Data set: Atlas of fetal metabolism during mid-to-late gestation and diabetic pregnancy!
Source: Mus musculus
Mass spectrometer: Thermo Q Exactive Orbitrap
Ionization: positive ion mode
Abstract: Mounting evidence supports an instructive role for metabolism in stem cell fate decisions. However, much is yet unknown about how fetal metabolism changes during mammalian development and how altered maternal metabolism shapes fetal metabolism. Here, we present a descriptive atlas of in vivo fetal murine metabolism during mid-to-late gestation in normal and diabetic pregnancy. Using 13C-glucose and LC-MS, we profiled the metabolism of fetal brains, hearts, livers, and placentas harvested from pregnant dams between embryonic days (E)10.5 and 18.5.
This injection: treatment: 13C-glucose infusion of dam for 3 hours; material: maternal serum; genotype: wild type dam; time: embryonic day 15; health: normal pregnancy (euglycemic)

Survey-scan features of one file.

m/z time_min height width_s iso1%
204.1226 10.67 9.4e3 76 -
292.9590 10.72 9.9e4 19 -
351.0125 10.72 4.0e4 16 -
346.0572 10.72 2.6e4 16 -
228.1224 10.72 2.4e4 98 -
233.9995 10.72 1.3e4 13 -
214.9820 10.72 1.3e4 25 -
311.0874 10.72 1.3e4 16 -
227.2112 10.72 1.2e4 79 -
136.0424 10.72 1.1e4 73 -
244.1171 10.72 1.1e4 65 -
253.0457 10.77 1.0e5 19 -
133.0578 10.77 3.8e4 22 -
133.0910 10.77 3.1e4 9 -
509.1708 10.77 3.1e4 19 -
545.1362 10.77 2.4e4 26 -
483.1015 10.77 2.3e4 13 -
133.1013 10.77 2.2e4 19 -
269.0198 10.77 2.1e4 16 -
445.0717 10.77 2.0e4 13 -
372.9942 10.77 2.0e4 16 -
213.1202 10.77 1.6e4 19 -
464.1316 10.77 1.3e4 16 -
171.1718 10.77 8.0e3 53 -
425.1862 10.83 1.0e5 36 19
344.1837 10.83 6.8e4 32 -
363.1530 10.83 6.8e4 19 14
177.0866 10.83 5.2e4 22 -
136.1068 10.83 3.6e4 13 -
265.1862 10.83 3.0e4 16 -
171.0528 10.83 1.6e4 59 -
357.2482 10.83 1.5e4 22 -
137.1102 10.83 8.9e3 33 -
145.0969 10.83 8.7e3 57 -
155.0787 10.88 1.6e5 22 7
133.1131 10.88 6.6e4 22 -
163.1073 10.88 6.3e4 32 -
133.0817 10.88 3.6e4 16 -
347.1047 10.88 3.0e4 22 -
70.0658 10.88 1.7e4 23 -
